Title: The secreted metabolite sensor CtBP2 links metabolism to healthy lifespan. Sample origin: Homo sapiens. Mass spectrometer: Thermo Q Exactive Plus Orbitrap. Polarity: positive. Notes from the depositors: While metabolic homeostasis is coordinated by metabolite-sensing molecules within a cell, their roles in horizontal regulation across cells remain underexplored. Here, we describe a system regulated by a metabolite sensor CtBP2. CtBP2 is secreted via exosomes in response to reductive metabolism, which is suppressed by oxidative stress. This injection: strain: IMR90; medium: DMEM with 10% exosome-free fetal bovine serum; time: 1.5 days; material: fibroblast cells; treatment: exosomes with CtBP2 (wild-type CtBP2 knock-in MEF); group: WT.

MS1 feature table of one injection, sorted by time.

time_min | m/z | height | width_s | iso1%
8.44 | 147.715 | 4.6e4 | 2 | -
8.44 | 74.023 | 3.0e4 | 3 | -
8.45 | 296.110 | 1.2e5 | 4 | -
8.45 | 263.087 | 1.1e5 | 3 | -
8.45 | 410.140 | 8.0e4 | 3 | -
8.45 | 294.129 | 5.6e4 | 5 | 21
8.45 | 148.408 | 5.5e4 | 5 | -
8.45 | 148.311 | 4.0e4 | 4 | -
8.45 | 764.789 | 4.0e4 | 3 | -
8.45 | 147.809 | 3.8e4 | 4 | -
8.45 | 144.771 | 1.8e4 | 5 | -
8.45 | 283.999 | 1.7e4 | 3 | -
8.45 | 151.462 | 1.6e4 | 4 | -
8.45 | 311.123 | 1.5e4 | 6 | -
8.45 | 306.892 | 1.5e4 | 3 | -
8.45 | 442.166 | 1.1e4 | 4 | -
8.46 | 883.324 | 8.4e4 | 2 | -
8.46 | 150.076 | 6.0e4 | 5 | -
8.46 | 103.062 | 3.9e4 | 4 | -
8.46 | 336.164 | 1.6e4 | 6 | -
8.46 | 73.777 | 1.4e4 | 3 | -
8.46 | 71.012 | 1.4e4 | 3 | -
8.46 | 69.113 | 1.2e4 | 9 | -
8.47 | 809.798 | 7.6e4 | 4 | 123
8.47 | 589.219 | 6.3e4 | 3 | -
8.47 | 691.263 | 5.8e4 | 4 | -
8.47 | 322.149 | 2.0e4 | 5 | -
8.47 | 96.935 | 1.9e4 | 4 | -
8.47 | 67.573 | 1.7e4 | 7 | -
8.48 | 352.196 | 1.8e4 | 6 | -
8.49 | 295.102 | 3.8e4 | 5 | -
8.49 | 134.081 | 3.5e4 | 6 | -
8.49 | 663.748 | 3.3e4 | 5 | -
8.49 | 75.031 | 3.0e4 | 5 | -
8.49 | 84.043 | 3.0e4 | 5 | -
8.49 | 295.055 | 2.6e4 | 4 | -
8.50 | 313.106 | 1.6e4 | 5 | -
8.50 | 104.071 | 1.3e4 | 6 | -
8.50 | 103.054 | 8.0e4 | 2 | -
8.52 | 737.091 | 5.9e4 | 9 | -
8.53 | 87.080 | 5.3e4 | 71 | -
8.53 | 114.055 | 3.5e4 | 5 | -
8.53 | 121.078 | 2.0e4 | 5 | -
8.54 | 131.049 | 9.4e4 | 3 | -
8.54 | 281.149 | 8.2e4 | 5 | -
8.54 | 370.175 | 3.5e4 | 4 | -
8.54 | 91.053 | 1.8e4 | 4 | -
8.54 | 96.936 | 1.6e4 | 8 | -
8.55 | 107.049 | 7.7e4 | 5 | -
8.55 | 149.060 | 7.7e4 | 3 | -
8.55 | 161.361 | 6.6e4 | 3 | -
8.55 | 132.102 | 4.2e4 | 12 | -
8.55 | 79.054 | 2.2e4 | 2 | -
8.55 | 163.977 | 2.1e4 | 5 | -
8.55 | 188.068 | 1.6e4 | 6 | -
8.56 | 171.022 | 6.5e4 | 3 | -
8.56 | 150.969 | 3.7e4 | 4 | -
8.56 | 166.315 | 3.3e4 | 5 | -
8.56 | 104.061 | 2.7e4 | 4 | -
8.56 | 165.856 | 2.5e4 | 5 | -
8.56 | 159.076 | 2.4e4 | 5 | -
8.56 | 133.061 | 2.4e4 | 11 | -
8.56 | 168.102 | 2.0e4 | 4 | -
8.56 | 165.078 | 2.0e4 | 3 | -
8.56 | 380.206 | 1.6e4 | 4 | -
8.56 | 131.049 | 1.1e5 | 3 | 7
8.56 | 787.106 | 9.7e4 | 5 | 24
8.56 | 77.038 | 3.2e4 | 2 | -
8.56 | 91.054 | 2.8e4 | 3 | -
8.56 | 282.152 | 1.7e4 | 5 | -
8.56 | 556.362 | 1.4e4 | 2 | -
8.56 | 352.174 | 1.2e4 | 5 | -
8.56 | 568.311 | 1.1e4 | 4 | -
8.57 | 166.062 | 7.9e4 | 3 | 16
8.57 | 166.063 | 6.9e4 | 3 | 18
8.57 | 161.360 | 6.3e4 | 4 | -
8.57 | 304.113 | 4.6e4 | 5 | -
8.57 | 132.958 | 2.9e4 | 7 | -
8.57 | 74.060 | 2.9e4 | 29 | -
8.57 | 79.054 | 1.8e4 | 2 | -
8.57 | 136.112 | 1.5e4 | 4 | -
8.57 | 105.045 | 1.5e4 | 4 | -
8.57 | 166.499 | 1.5e4 | 4 | -
8.57 | 204.042 | 1.4e4 | 5 | -
8.57 | 93.070 | 1.3e4 | 2 | -
8.57 | 285.144 | 1.2e4 | 3 | -
8.58 | 430.243 | 1.0e5 | 4 | 25
8.58 | 166.111 | 6.4e4 | 2 | -
8.58 | 370.221 | 3.5e4 | 5 | -
8.58 | 354.190 | 2.7e4 | 4 | -
8.58 | 324.180 | 1.9e4 | 5 | -
8.58 | 359.155 | 1.8e4 | 3 | -
8.58 | 300.180 | 1.5e4 | 5 | -
8.58 | 66.063 | 1.5e4 | 5 | -
8.59 | 119.019 | 2.3e4 | 4 | -
8.59 | 340.174 | 2.1e4 | 4 | -
8.59 | 221.059 | 1.6e4 | 3 | -
8.60 | 166.112 | 3.3e4 | 2 | -
8.60 | 667.086 | 1.6e4 | 8 | -
8.61 | 150.969 | 7.5e4 | 9 | -
8.61 | 102.055 | 5.7e4 | 6 | 3
8.61 | 359.192 | 1.5e4 | 6 | 22
8.61 | 141.091 | 1.3e4 | 12 | -
8.62 | 333.176 | 2.2e4 | 5 | -
8.62 | 224.128 | 2.3e4 | 8 | 16
8.62 | 320.108 | 2.2e4 | 6 | 17
8.62 | 197.128 | 2.0e4 | 4 | -
8.63 | 335.593 | 3.2e4 | 5 | 28
8.63 | 190.118 | 1.2e4 | 4 | -
8.64 | 624.033 | 1.3e4 | 19 | -
8.65 | 74.096 | 5.4e4 | 30 | -
8.65 | 249.071 | 4.8e4 | 7 | 10
8.65 | 181.987 | 2.5e4 | 9 | -
8.65 | 69.113 | 2.4e4 | 6 | -
8.65 | 659.984 | 2.3e4 | 6 | 11
8.65 | 137.029 | 2.1e4 | 8 | 9
8.65 | 90.055 | 1.7e4 | 9 | -
8.66 | 168.979 | 1.6e4 | 7 | -
8.66 | 416.227 | 1.2e4 | 5 | 30
8.66 | 115.075 | 1.2e4 | 10 | -
8.68 | 342.116 | 1.2e4 | 5 | -
8.69 | 167.013 | 2.5e4 | 10 | -
8.69 | 342.601 | 1.7e4 | 4 | 25
8.69 | 250.159 | 1.3e4 | 3 | -
8.69 | 111.011 | 1.2e4 | 11 | -
8.70 | 130.050 | 1.4e5 | 6 | -
8.70 | 119.083 | 1.9e4 | 2 | -
8.70 | 375.150 | 1.8e4 | 5 | 20
8.71 | 297.107 | 1.1e4 | 6 | -
8.72 | 352.243 | 8.0e4 | 2 | 19
8.72 | 140.068 | 3.2e4 | 5 | -
8.73 | 119.049 | 1.5e4 | 2 | -
8.73 | 257.147 | 1.4e4 | 3 | -
8.73 | 355.609 | 1.2e4 | 4 | -
8.73 | 121.035 | 1.1e4 | 3 | -
8.74 | 150.969 | 6.7e4 | 6 | -
8.74 | 166.057 | 2.8e4 | 2 | 19
8.74 | 95.049 | 1.2e4 | 2 | -
8.75 | 182.075 | 1.2e5 | 5 | -
8.75 | 91.054 | 3.8e4 | 3 | -
8.75 | 107.048 | 1.6e4 | 2 | -
8.75 | 249.155 | 1.1e5 | 7 | -
8.75 | 107.048 | 2.2e4 | 3 | -
8.75 | 337.603 | 1.7e4 | 3 | -
8.76 | 119.049 | 1.4e5 | 2 | 9
8.76 | 147.044 | 1.3e5 | 2 | 16
8.76 | 329.133 | 9.0e4 | 5 | -
8.76 | 132.958 | 3.4e4 | 7 | -
8.76 | 361.182 | 2.7e4 | 5 | -
8.77 | 95.049 | 6.0e4 | 2 | -
8.77 | 120.056 | 2.0e4 | 4 | -
8.77 | 386.217 | 1.7e4 | 5 | -
8.77 | 181.610 | 1.2e4 | 3 | -
8.77 | 282.005 | 1.1e4 | 3 | -
8.78 | 91.054 | 8.3e4 | 4 | 7
8.78 | 122.027 | 5.1e4 | 4 | -
8.78 | 182.344 | 2.8e4 | 4 | -
8.78 | 302.305 | 2.5e4 | 22 | -
8.78 | 184.096 | 2.5e4 | 5 | -
8.78 | 181.817 | 1.9e4 | 4 | -
8.78 | 77.038 | 1.6e4 | 5 | -
8.78 | 118.065 | 1.6e4 | 3 | -
8.78 | 137.059 | 1.5e4 | 3 | -
8.78 | 370.185 | 1.5e4 | 4 | -
8.79 | 803.101 | 1.4e5 | 4 | 22
8.79 | 187.752 | 5.3e4 | 3 | -
8.79 | 121.065 | 3.6e4 | 4 | -
8.79 | 175.108 | 2.6e4 | 4 | -
8.79 | 311.123 | 2.1e4 | 6 | -
8.79 | 366.201 | 2.0e4 | 6 | -
8.79 | 573.724 | 1.9e4 | 4 | -
8.79 | 330.137 | 1.3e4 | 5 | -
8.79 | 340.174 | 1.2e4 | 4 | -
8.80 | 166.058 | 1.2e5 | 3 | -
8.80 | 176.661 | 5.4e4 | 3 | -
8.80 | 149.002 | 2.2e4 | 9 | -
8.80 | 356.169 | 1.9e4 | 3 | -
8.80 | 152.107 | 1.7e4 | 5 | -
8.80 | 328.149 | 1.2e4 | 13 | -
8.81 | 373.207 | 1.6e4 | 5 | -
8.81 | 420.197 | 1.1e4 | 13 | -
8.82 | 363.186 | 3.1e4 | 5 | 15
8.82 | 659.984 | 2.8e4 | 11 | 18
8.83 | 306.093 | 1.4e4 | 4 | -
8.84 | 189.123 | 7.9e4 | 4 | 10
8.84 | 69.113 | 2.6e4 | 3 | -
8.85 | 111.011 | 1.4e4 | 12 | -
8.85 | 137.029 | 1.3e4 | 11 | -
8.86 | 361.171 | 1.5e4 | 6 | -
8.86 | 401.214 | 1.4e4 | 6 | 21
8.86 | 141.091 | 1.1e4 | 4 | -
8.87 | 222.170 | 1.3e4 | 38 | -
8.88 | 137.046 | 1.0e5 | 4 | 6
8.88 | 268.115 | 1.5e4 | 4 | -
8.88 | 219.070 | 1.3e4 | 3 | -
8.89 | 382.196 | 1.8e4 | 5 | 22
8.90 | 69.113 | 3.8e4 | 10 | -
8.90 | 306.747 | 1.2e4 | 4 | 33
8.93 | 406.181 | 1.8e4 | 11 | -
8.94 | 130.050 | 4.5e4 | 3 | -
8.94 | 377.202 | 1.4e4 | 5 | 16
8.94 | 198.065 | 2.1e4 | 4 | 19
8.94 | 141.091 | 1.2e4 | 8 | -
8.95 | 134.045 | 1.4e5 | 2 | -
8.95 | 375.186 | 1.1e4 | 6 | 20
8.96 | 168.979 | 2.2e4 | 11 | -
8.96 | 320.108 | 1.2e4 | 6 | 22
8.96 | 157.086 | 1.2e4 | 14 | -
8.97 | 119.016 | 2.3e4 | 4 | -
8.97 | 116.034 | 2.3e4 | 3 | -
8.98 | 136.042 | 2.0e4 | 4 | -
8.98 | 369.132 | 1.8e4 | 4 | 12
8.99 | 558.208 | 1.7e4 | 5 | 58
9.00 | 74.023 | 7.8e4 | 2 | -
9.00 | 158.117 | 3.0e4 | 6 | -
9.01 | 194.117 | 2.0e4 | 42 | -
9.02 | 130.611 | 3.1e4 | 3 | -
9.02 | 224.128 | 2.4e4 | 43 | -
9.02 | 622.048 | 1.4e4 | 4 | -
9.03 | 405.208 | 1.1e5 | 4 | 18
9.03 | 135.041 | 8.1e4 | 4 | -
9.03 | 450.269 | 3.0e4 | 5 | 27
9.03 | 137.615 | 3.0e4 | 3 | -
9.03 | 393.161 | 2.2e4 | 4 | 11
9.03 | 89.047 | 1.3e4 | 3 | -
9.03 | 338.180 | 1.2e4 | 5 | -
9.04 | 427.094 | 2.8e4 | 4 | 14
9.04 | 667.086 | 2.7e4 | 5 | 16
9.04 | 130.610 | 2.3e4 | 3 | -
9.04 | 322.149 | 1.2e4 | 5 | -
9.05 | 365.112 | 3.0e4 | 5 | 18
9.07 | 214.051 | 5.4e4 | 4 | -
9.07 | 191.102 | 3.3e4 | 4 | 7
9.07 | 407.177 | 2.4e4 | 5 | -
9.09 | 164.055 | 1.1e5 | 4 | 5
9.10 | 447.141 | 6.5e4 | 4 | 33
9.11 | 405.197 | 2.1e4 | 5 | 20
9.14 | 659.984 | 4.8e4 | 9 | 12
9.14 | 454.181 | 8.1e4 | 5 | 25
9.15 | 168.979 | 2.2e4 | 20 | -
9.15 | 430.229 | 1.4e4 | 5 | 25
9.16 | 130.050 | 4.4e4 | 16 | 6
9.16 | 181.987 | 2.6e4 | 23 | -
9.16 | 137.029 | 1.6e4 | 21 | -
9.17 | 167.056 | 3.0e4 | 5 | 12
9.17 | 168.049 | 2.6e4 | 5 | -
9.18 | 113.060 | 1.3e4 | 27 | -
9.20 | 118.086 | 1.4e5 | 3 | -
9.20 | 74.060 | 1.8e4 | 22 | -
9.22 | 418.630 | 1.1e5 | 5 | 33
9.22 | 392.129 | 1.2e4 | 5 | 18
9.23 | 69.113 | 3.9e4 | 17 | -
9.24 | 423.172 | 2.8e4 | 4 | 15
9.24 | 141.091 | 1.4e4 | 4 | -
9.24 | 405.143 | 1.2e4 | 3 | -
9.24 | 99.044 | 1.2e4 | 23 | -
9.25 | 435.208 | 4.0e4 | 5 | 20
9.26 | 239.073 | 1.1e4 | 4 | 22
9.26 | 468.164 | 1.7e4 | 5 | 46
9.26 | 141.091 | 1.3e4 | 7 | -
9.27 | 132.065 | 6.5e4 | 2 | -
9.27 | 320.090 | 3.5e4 | 10 | 13
9.28 | 111.011 | 1.4e4 | 22 | -
9.29 | 157.086 | 1.2e4 | 22 | 15
9.30 | 437.187 | 2.7e4 | 4 | 14
9.31 | 243.074 | 1.2e4 | 4 | -
9.31 | 166.986 | 1.2e4 | 20 | -
9.32 | 113.060 | 1.2e4 | 6 | -
9.33 | 450.182 | 1.9e4 | 5 | 22
9.33 | 347.217 | 1.5e4 | 4 | 20
9.33 | 291.097 | 1.5e4 | 4 | -
9.33 | 133.069 | 1.4e5 | 4 | 2
9.33 | 753.085 | 6.4e4 | 5 | 19
9.33 | 86.060 | 4.5e4 | 4 | -
9.33 | 263.123 | 4.3e4 | 4 | 10
9.33 | 449.223 | 3.8e4 | 6 | 20
9.33 | 322.124 | 1.1e4 | 4 | -
9.34 | 118.086 | 1.4e5 | 19 | -
9.34 | 313.106 | 2.9e4 | 4 | 11
9.34 | 476.143 | 1.7e4 | 4 | 44
9.34 | 279.570 | 1.2e4 | 5 | 21
9.35 | 278.572 | 1.4e5 | 5 | 19
9.38 | 249.155 | 1.9e4 | 20 | -
9.39 | 130.050 | 2.1e4 | 2 | -
9.39 | 364.098 | 1.6e4 | 4 | 16
9.39 | 254.589 | 1.3e4 | 4 | 32
9.41 | 472.239 | 2.8e4 | 4 | 15
9.41 | 307.593 | 1.6e4 | 2 | -
9.42 | 307.573 | 2.0e4 | 4 | -
9.43 | 68.127 | 2.8e4 | 4 | -
9.43 | 298.568 | 1.2e4 | 7 | -
9.44 | 119.019 | 2.5e4 | 5 | -
9.44 | 237.087 | 1.2e4 | 3 | -
9.45 | 295.292 | 4.4e4 | 3 | -
9.45 | 319.592 | 4.3e4 | 5 | -
9.45 | 130.050 | 3.4e4 | 6 | -
9.45 | 436.149 | 1.8e4 | 5 | -
9.45 | 307.659 | 1.6e4 | 5 | -
9.45 | 295.765 | 1.2e4 | 4 | -
9.45 | 68.127 | 1.1e5 | 3 | -
9.45 | 339.054 | 6.5e4 | 5 | 15
9.45 | 84.044 | 4.7e4 | 5 | -
9.45 | 484.116 | 3.4e4 | 5 | -
9.45 | 298.569 | 3.1e4 | 4 | 35
9.45 | 122.096 | 2.0e4 | 528 | -
9.45 | 326.056 | 1.6e4 | 4 | -
9.45 | 306.505 | 1.4e4 | 5 | 42
9.46 | 61.028 | 7.2e4 | 2 | -
9.46 | 275.567 | 4.2e4 | 4 | -
9.46 | 262.139 | 3.7e4 | 14 | -
9.46 | 76.769 | 2.3e4 | 5 | -
9.46 | 319.061 | 1.8e4 | 5 | -
9.46 | 306.075 | 1.7e4 | 5 | -
9.46 | 766.699 | 1.3e4 | 3 | -
9.46 | 318.073 | 1.3e4 | 5 | -
9.46 | 102.091 | 1.2e4 | 44 | -
9.46 | 173.091 | 1.1e4 | 4 | -
9.47 | 246.144 | 3.4e4 | 10 | 9
9.47 | 248.160 | 2.5e4 | 14 | -
9.47 | 177.031 | 2.3e4 | 5 | -
9.47 | 84.043 | 1.8e4 | 5 | -
9.47 | 216.170 | 1.5e4 | 10 | -
9.47 | 263.106 | 1.4e4 | 5 | -
9.47 | 179.047 | 1.2e4 | 6 | -
9.48 | 132.958 | 3.9e4 | 6 | -
9.48 | 278.134 | 3.8e4 | 7 | 9
9.48 | 307.098 | 3.1e4 | 4 | -
9.48 | 310.106 | 2.1e4 | 4 | -
9.48 | 294.111 | 1.9e4 | 5 | -
9.48 | 334.042 | 1.7e4 | 7 | -
9.49 | 148.060 | 7.7e4 | 28 | -
9.49 | 295.294 | 2.7e4 | 4 | -
9.49 | 315.080 | 2.5e4 | 6 | -
9.49 | 66.063 | 1.5e4 | 4 | -
9.49 | 233.131 | 1.3e4 | 5 | -
9.49 | 169.086 | 1.1e4 | 9 | -
9.50 | 232.165 | 3.1e4 | 18 | -
9.50 | 74.060 | 2.5e4 | 59 | -
9.50 | 84.044 | 1.3e4 | 5 | -
9.51 | 133.074 | 1.1e4 | 46 | -
9.51 | 141.091 | 1.1e4 | 2 | -
9.52 | 330.076 | 1.2e4 | 3 | -
9.53 | 205.082 | 3.6e4 | 4 | 6
9.53 | 495.281 | 1.7e4 | 5 | 37
9.53 | 437.133 | 1.4e4 | 5 | 17
9.54 | 137.029 | 2.4e4 | 8 | 12
9.54 | 76.039 | 1.1e4 | 11 | -
9.55 | 247.101 | 2.6e4 | 6 | 26
9.55 | 180.086 | 1.3e4 | 4 | -
9.56 | 219.097 | 2.7e4 | 5 | 10
9.56 | 240.094 | 1.9e4 | 4 | 27
9.58 | 164.055 | 1.4e5 | 4 | 5
9.58 | 118.086 | 1.3e5 | 11 | -
9.59 | 215.128 | 1.9e4 | 90 | -
9.60 | 118.086 | 1.3e5 | 5 | -
9.60 | 113.060 | 1.2e4 | 19 | -
9.61 | 527.244 | 1.9e4 | 5 | 24
9.62 | 141.091 | 1.2e4 | 5 | -
9.65 | 494.209 | 2.7e4 | 4 | 17
9.66 | 233.113 | 2.1e4 | 5 | 10
9.66 | 180.069 | 1.4e4 | 4 | -
9.68 | 115.075 | 1.4e4 | 47 | -
9.69 | 101.060 | 1.2e4 | 46 | -
9.70 | 254.589 | 1.5e4 | 5 | 30
9.70 | 342.601 | 1.3e4 | 5 | 22
9.71 | 141.091 | 1.3e4 | 5 | -
9.73 | 130.050 | 2.0e4 | 38 | -
9.73 | 208.081 | 1.2e4 | 5 | -
9.75 | 314.103 | 5.5e4 | 5 | 25
9.75 | 659.984 | 3.6e4 | 10 | 14
9.77 | 118.086 | 1.2e5 | 3 | -
9.77 | 343.093 | 1.7e4 | 5 | 25
9.78 | 235.092 | 4.2e4 | 5 | 10
9.79 | 141.091 | 1.4e4 | 4 | -
9.80 | 531.185 | 4.9e4 | 4 | 24
9.81 | 221.092 | 2.4e4 | 4 | -
9.82 | 303.149 | 6.4e4 | 5 | 33
9.82 | 255.081 | 2.0e4 | 5 | 19
9.83 | 605.292 | 1.9e4 | 5 | 37
9.84 | 113.060 | 1.3e4 | 6 | -
9.84 | 622.040 | 1.1e4 | 8 | -
9.85 | 118.086 | 1.4e5 | 5 | -
9.85 | 221.077 | 9.5e4 | 4 | 8
9.85 | 220.081 | 2.1e4 | 4 | -
9.86 | 254.589 | 1.2e5 | 5 | 20
9.87 | 111.011 | 1.6e4 | 45 | -
9.88 | 284.098 | 1.3e5 | 4 | 11
9.88 | 248.087 | 7.9e4 | 4 | 9
9.88 | 249.108 | 7.7e4 | 5 | 12
9.88 | 566.318 | 2.5e4 | 5 | 37
9.88 | 249.155 | 1.6e4 | 44 | -
9.89 | 194.048 | 1.2e5 | 4 | 7
9.90 | 73.065 | 5.2e4 | 103 | -
9.91 | 642.272 | 1.3e4 | 5 | 29
9.92 | 281.113 | 2.5e4 | 5 | 14
9.93 | 321.639 | 1.7e4 | 5 | 29
9.93 | 99.044 | 1.2e4 | 46 | -
9.94 | 238.092 | 1.4e5 | 8 | 8
9.96 | 251.069 | 1.1e5 | 5 | 7
9.96 | 264.094 | 3.6e4 | 5 | 26
